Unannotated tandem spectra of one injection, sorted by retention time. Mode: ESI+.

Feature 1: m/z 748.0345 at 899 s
m/z: 291.938 | rel: 13
m/z: 320.916 | rel: 7
m/z: 359.024 | rel: 6
m/z: 461.999 | rel: 7
m/z: 480.008 | rel: 13
m/z: 561.966 | rel: 6
m/z: 563.926 | rel: 5
m/z: 569.344 | rel: 14
m/z: 655.984 | rel: 15
m/z: 693.990 | rel: 100
m/z: 730.393 | rel: 11
m/z: 748.028 | rel: 57

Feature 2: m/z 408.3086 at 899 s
m/z: 81.015 | rel: 34
m/z: 94.025 | rel: 100
m/z: 164.102 | rel: 52
m/z: 288.205 | rel: 24

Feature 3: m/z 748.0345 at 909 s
m/z: 185.948 | rel: 64
m/z: 236.966 | rel: 11
m/z: 430.924 | rel: 40
m/z: 543.936 | rel: 5
m/z: 547.960 | rel: 15
m/z: 561.963 | rel: 13
m/z: 675.980 | rel: 5
m/z: 693.984 | rel: 100
m/z: 694.981 | rel: 6
m/z: 730.426 | rel: 29
m/z: 748.023 | rel: 22

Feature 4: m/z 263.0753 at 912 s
m/z: 143.027 | rel: 100
m/z: 235.077 | rel: 45

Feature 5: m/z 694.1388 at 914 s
m/z: 291.122 | rel: 9
m/z: 488.035 | rel: 23
m/z: 506.060 | rel: 100
m/z: 507.069 | rel: 7
m/z: 600.097 | rel: 55

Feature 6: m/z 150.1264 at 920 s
m/z: 108.078 | rel: 19
m/z: 150.126 | rel: 100

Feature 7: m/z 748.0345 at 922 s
m/z: 117.055 | rel: 14
m/z: 165.936 | rel: 21
m/z: 289.939 | rel: 13
m/z: 347.985 | rel: 6
m/z: 409.951 | rel: 24
m/z: 431.936 | rel: 19
m/z: 460.994 | rel: 8
m/z: 469.959 | rel: 6
m/z: 544.967 | rel: 9
m/z: 561.960 | rel: 14
m/z: 616.012 | rel: 11
m/z: 675.935 | rel: 18
m/z: 693.995 | rel: 100
m/z: 748.025 | rel: 52

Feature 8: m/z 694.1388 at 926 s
m/z: 207.107 | rel: 9
m/z: 328.218 | rel: 13
m/z: 506.057 | rel: 69
m/z: 524.073 | rel: 17
m/z: 597.978 | rel: 8
m/z: 600.096 | rel: 100

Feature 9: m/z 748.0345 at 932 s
m/z: 80.958 | rel: 9
m/z: 269.936 | rel: 30
m/z: 270.001 | rel: 5
m/z: 299.914 | rel: 10
m/z: 317.933 | rel: 16
m/z: 319.938 | rel: 13
m/z: 320.893 | rel: 28
m/z: 500.012 | rel: 26
m/z: 543.943 | rel: 17
m/z: 561.951 | rel: 9
m/z: 675.945 | rel: 6
m/z: 693.979 | rel: 100
m/z: 738.741 | rel: 7
m/z: 748.026 | rel: 29

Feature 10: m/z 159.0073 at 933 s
m/z: 64.981 | rel: 100
m/z: 65.041 | rel: 5

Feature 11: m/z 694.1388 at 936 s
m/z: 214.029 | rel: 8
m/z: 506.054 | rel: 100
m/z: 507.057 | rel: 38
m/z: 600.105 | rel: 94
m/z: 601.085 | rel: 26
m/z: 694.145 | rel: 79

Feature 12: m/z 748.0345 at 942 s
m/z: 92.031 | rel: 77
m/z: 121.094 | rel: 26
m/z: 279.943 | rel: 20
m/z: 348.966 | rel: 24
m/z: 368.982 | rel: 48
m/z: 440.002 | rel: 41
m/z: 549.317 | rel: 41
m/z: 561.969 | rel: 7
m/z: 572.017 | rel: 15
m/z: 601.496 | rel: 7
m/z: 631.354 | rel: 33
m/z: 656.023 | rel: 4
m/z: 675.120 | rel: 9
m/z: 675.772 | rel: 6
m/z: 675.991 | rel: 24
m/z: 694.030 | rel: 100

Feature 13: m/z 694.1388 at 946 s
m/z: 285.175 | rel: 39
m/z: 506.076 | rel: 71
m/z: 600.099 | rel: 100
m/z: 601.089 | rel: 33

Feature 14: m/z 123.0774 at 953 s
m/z: 67.029 | rel: 100

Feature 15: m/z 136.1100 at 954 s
m/z: 67.051 | rel: 8
m/z: 119.036 | rel: 15
m/z: 136.110 | rel: 100

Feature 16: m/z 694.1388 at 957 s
m/z: 85.059 | rel: 11
m/z: 182.082 | rel: 15
m/z: 367.036 | rel: 14
m/z: 429.403 | rel: 3
m/z: 506.041 | rel: 35
m/z: 600.100 | rel: 50
m/z: 694.130 | rel: 100

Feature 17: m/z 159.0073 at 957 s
m/z: 64.977 | rel: 100

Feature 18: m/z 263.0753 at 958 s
m/z: 72.046 | rel: 45
m/z: 143.034 | rel: 100
m/z: 143.126 | rel: 5
m/z: 263.079 | rel: 43

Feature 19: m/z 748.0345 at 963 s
m/z: 152.997 | rel: 9
m/z: 175.978 | rel: 13
m/z: 403.014 | rel: 6
m/z: 548.328 | rel: 5
m/z: 561.974 | rel: 4
m/z: 675.988 | rel: 35
m/z: 693.975 | rel: 100
m/z: 694.725 | rel: 6
m/z: 748.041 | rel: 39

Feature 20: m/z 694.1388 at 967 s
m/z: 107.962 | rel: 14
m/z: 166.064 | rel: 17
m/z: 412.018 | rel: 5
m/z: 506.047 | rel: 48
m/z: 600.086 | rel: 20
m/z: 601.017 | rel: 4
m/z: 694.134 | rel: 100

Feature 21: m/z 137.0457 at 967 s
m/z: 95.051 | rel: 100
m/z: 96.081 | rel: 50

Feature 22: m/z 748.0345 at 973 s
m/z: 267.993 | rel: 6
m/z: 515.291 | rel: 7
m/z: 523.948 | rel: 19
m/z: 541.961 | rel: 15
m/z: 543.956 | rel: 25
m/z: 561.965 | rel: 11
m/z: 675.968 | rel: 25
m/z: 693.993 | rel: 100
m/z: 695.612 | rel: 7

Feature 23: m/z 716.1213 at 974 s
m/z: 294.907 | rel: 46
m/z: 333.575 | rel: 100
m/z: 373.132 | rel: 82

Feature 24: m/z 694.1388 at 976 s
m/z: 213.063 | rel: 5
m/z: 411.991 | rel: 5
m/z: 506.055 | rel: 44
m/z: 508.056 | rel: 25
m/z: 600.100 | rel: 100
m/z: 621.694 | rel: 5

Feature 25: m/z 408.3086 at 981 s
m/z: 81.021 | rel: 100
m/z: 89.054 | rel: 37
m/z: 133.078 | rel: 71
m/z: 133.149 | rel: 5
m/z: 150.948 | rel: 4

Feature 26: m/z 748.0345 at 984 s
m/z: 69.072 | rel: 67
m/z: 174.942 | rel: 22
m/z: 234.958 | rel: 8
m/z: 236.941 | rel: 5
m/z: 341.899 | rel: 9
m/z: 449.947 | rel: 6
m/z: 451.928 | rel: 17
m/z: 563.952 | rel: 10
m/z: 581.982 | rel: 6
m/z: 666.841 | rel: 16
m/z: 675.968 | rel: 8
m/z: 693.980 | rel: 100
m/z: 694.982 | rel: 23
m/z: 748.035 | rel: 31

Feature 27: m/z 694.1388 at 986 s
m/z: 506.060 | rel: 100
m/z: 507.048 | rel: 12
m/z: 600.090 | rel: 96
m/z: 694.137 | rel: 61

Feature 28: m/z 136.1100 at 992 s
m/z: 79.057 | rel: 11
m/z: 79.105 | rel: 1
m/z: 119.034 | rel: 10
m/z: 136.112 | rel: 100

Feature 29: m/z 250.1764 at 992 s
m/z: 162.092 | rel: 100
m/z: 221.481 | rel: 14
m/z: 250.180 | rel: 41

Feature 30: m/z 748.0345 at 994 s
m/z: 90.998 | rel: 6
m/z: 155.984 | rel: 12
m/z: 329.976 | rel: 41
m/z: 341.923 | rel: 35
m/z: 675.964 | rel: 6
m/z: 693.989 | rel: 100
m/z: 703.363 | rel: 7

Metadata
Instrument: 6530A Q-TOF LC/MS
Preparation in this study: Standards analysed by LC-MS/MS on an Agilent 6530A Q-TOF with collision energies of 10, 20 and 30 eV.
Run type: standard
Title: Schizokinen and its analogues - MS2 - molecular networking
Accession: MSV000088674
